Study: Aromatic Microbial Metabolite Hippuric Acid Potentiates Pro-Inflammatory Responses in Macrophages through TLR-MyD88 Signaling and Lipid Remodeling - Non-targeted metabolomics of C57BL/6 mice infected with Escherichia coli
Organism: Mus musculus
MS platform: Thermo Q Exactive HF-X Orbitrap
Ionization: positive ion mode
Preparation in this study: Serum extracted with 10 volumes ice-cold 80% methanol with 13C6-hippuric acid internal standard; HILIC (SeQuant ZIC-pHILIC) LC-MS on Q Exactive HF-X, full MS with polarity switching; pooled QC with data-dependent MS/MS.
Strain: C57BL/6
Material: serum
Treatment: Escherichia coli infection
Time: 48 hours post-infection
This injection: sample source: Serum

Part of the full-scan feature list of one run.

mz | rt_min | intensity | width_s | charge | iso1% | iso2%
620.1253 | 8.53 | 3.4e5 | 6 | - | - | -
56.0499 | 8.54 | 1.4e6 | 10 | - | - | -
78.0674 | 8.54 | 1.4e6 | 10 | - | - | -
331.1538 | 8.54 | 5.9e5 | 11 | - | - | -
387.0365 | 8.54 | 4.8e5 | 6 | - | - | -
247.1295 | 8.54 | 4.3e5 | 9 | - | - | -
212.1133 | 8.54 | 3.4e5 | 15 | - | - | -
745.1402 | 8.54 | 2.9e5 | 6 | - | - | -
156.0772 | 8.54 | 2.7e5 | 18 | - | - | -
104.1073 | 8.56 | 4.4e6 | 4 | - | - | -
107.0657 | 8.56 | 4.1e6 | 11 | - | - | -
126.0195 | 8.56 | 2.5e6 | 4 | - | - | -
84.0447 | 8.56 | 1.3e6 | 12 | - | - | -
124.0731 | 8.56 | 1.2e6 | 9 | - | - | -
98.0604 | 8.56 | 5.1e5 | 10 | - | - | -
250.0912 | 8.56 | 4.1e5 | 9 | - | - | -
117.0913 | 8.56 | 4.0e5 | 42 | - | - | -
124.0793 | 8.56 | 3.9e5 | 6 | - | - | -
231.0693 | 8.56 | 3.3e5 | 6 | - | - | -
301.1329 | 8.56 | 3.2e5 | 16 | - | - | -
188.1035 | 8.56 | 3.1e5 | 7 | - | - | -
158.9865 | 8.56 | 2.7e5 | 7 | - | - | -
118.0866 | 8.58 | 5.9e6 | 9 | - | - | -
245.0808 | 8.58 | 2.8e6 | 11 | - | - | -
248.0957 | 8.58 | 1.6e6 | 10 | - | - | -
161.0966 | 8.58 | 3.2e5 | 15 | - | - | -
250.1113 | 8.58 | 2.8e5 | 9 | - | - | -
258.1023 | 8.60 | 3.9e6 | 7 | - | - | -
206.1029 | 8.60 | 1.0e6 | 9 | - | - | -
302.1352 | 8.60 | 4.3e5 | 13 | - | - | -
358.1979 | 8.60 | 3.1e5 | 11 | - | - | -
64.5266 | 8.62 | 6.6e6 | 8 | - | - | -
167.0490 | 8.62 | 5.8e6 | 9 | 1 | 5 | 6
501.0669 | 8.62 | 2.5e6 | 15 | - | - | -
108.0117 | 8.62 | 2.1e6 | 10 | - | - | -
376.0520 | 8.62 | 2.0e6 | 11 | - | - | -
127.0194 | 8.62 | 1.3e6 | 10 | - | - | -
102.1281 | 8.62 | 6.8e5 | 60 | - | - | -
174.0766 | 8.62 | 5.0e5 | 9 | - | - | -
190.0827 | 8.62 | 4.1e5 | 11 | - | - | -
174.1606 | 8.62 | 3.0e5 | 19 | - | - | -
62.7588 | 8.62 | 2.9e5 | 7 | - | - | -
184.0739 | 8.64 | 4.2e6 | 8 | - | - | -
127.0217 | 8.64 | 3.2e6 | 11 | - | - | -
626.0816 | 8.64 | 2.6e6 | 11 | 1 | 18 | 15
125.0002 | 8.64 | 1.8e6 | 7 | - | - | -
284.1070 | 8.64 | 1.4e6 | 8 | - | - | -
280.0927 | 8.64 | 1.3e6 | 9 | - | - | -
361.0880 | 8.64 | 1.0e6 | 8 | - | - | -
64.7774 | 8.64 | 6.7e5 | 8 | - | - | -
64.7780 | 8.64 | 4.7e5 | 9 | - | - | -
252.0368 | 8.64 | 4.7e5 | 7 | - | - | -
503.0624 | 8.64 | 3.9e5 | 10 | - | - | -
62.7583 | 8.64 | 3.2e5 | 8 | - | - | -
80.9641 | 8.64 | 2.9e5 | 9 | - | - | -
446.1601 | 8.66 | 5.7e6 | 10 | 1 | 17 | -
362.0844 | 8.66 | 4.5e6 | 9 | 1 | 6 | -
259.1077 | 8.66 | 2.4e6 | 10 | - | - | -
247.1405 | 8.66 | 1.8e6 | 9 | - | - | -
133.0737 | 8.66 | 1.4e6 | 6 | - | - | -
336.0879 | 8.66 | 1.3e6 | 11 | - | - | -
445.1639 | 8.66 | 1.0e6 | 10 | - | - | -
98.9845 | 8.66 | 9.2e5 | 8 | - | - | -
97.0288 | 8.66 | 7.9e5 | 28 | - | - | -
688.5895 | 8.66 | 7.3e5 | 4 | - | - | -
58.0647 | 8.66 | 6.4e5 | 9 | - | - | -
259.3207 | 8.66 | 5.9e5 | 8 | - | - | -
256.9086 | 8.66 | 5.5e5 | 8 | - | - | -
251.0472 | 8.66 | 5.5e5 | 10 | - | - | -
462.1473 | 8.66 | 4.7e5 | 8 | - | - | -
697.1024 | 8.66 | 4.3e5 | 7 | - | - | -
518.0934 | 8.66 | 4.2e5 | 10 | - | - | -
634.5948 | 8.66 | 4.2e5 | 11 | - | - | -
88.1124 | 8.66 | 4.1e5 | 15 | - | - | -
378.0479 | 8.66 | 3.6e5 | 7 | - | - | -
292.1569 | 8.66 | 3.1e5 | 4 | - | - | -
174.0878 | 8.67 | 9.9e5 | 11 | - | - | -
233.1138 | 8.67 | 8.4e5 | 8 | - | - | -
86.0967 | 8.67 | 5.7e5 | 10 | - | - | -
64.5272 | 8.69 | 5.8e6 | 6 | - | - | -
219.1345 | 8.69 | 1.1e6 | 11 | - | - | -
114.0554 | 8.69 | 7.9e5 | 9 | - | - | -
258.1346 | 8.69 | 6.6e5 | 10 | - | - | -
95.0607 | 8.71 | 5.6e5 | 11 | - | - | -
309.1297 | 8.73 | 3.0e6 | 8 | - | - | -
148.0431 | 8.73 | 2.3e6 | 9 | - | - | -
127.0330 | 8.73 | 1.5e6 | 13 | - | - | -
231.0936 | 8.73 | 6.6e5 | 4 | - | - | -
86.0603 | 8.75 | 3.8e6 | 11 | - | - | -
204.0873 | 8.75 | 1.6e6 | 11 | - | - | -
72.0556 | 8.75 | 1.1e6 | 6 | - | - | -
387.0366 | 8.75 | 9.6e5 | 4 | - | - | -
270.1188 | 8.77 | 5.4e6 | 10 | 1 | 11 | -
131.6360 | 8.77 | 2.7e6 | 10 | - | - | -
206.0487 | 8.77 | 1.5e6 | 7 | - | - | -
57.5236 | 8.77 | 7.2e5 | 7 | - | - | -
57.5232 | 8.77 | 7.0e5 | 8 | - | - | -
215.0702 | 8.79 | 4.3e6 | 9 | - | - | -
458.1683 | 8.79 | 2.6e6 | 10 | - | - | -
374.0925 | 8.79 | 1.1e6 | 13 | - | - | -
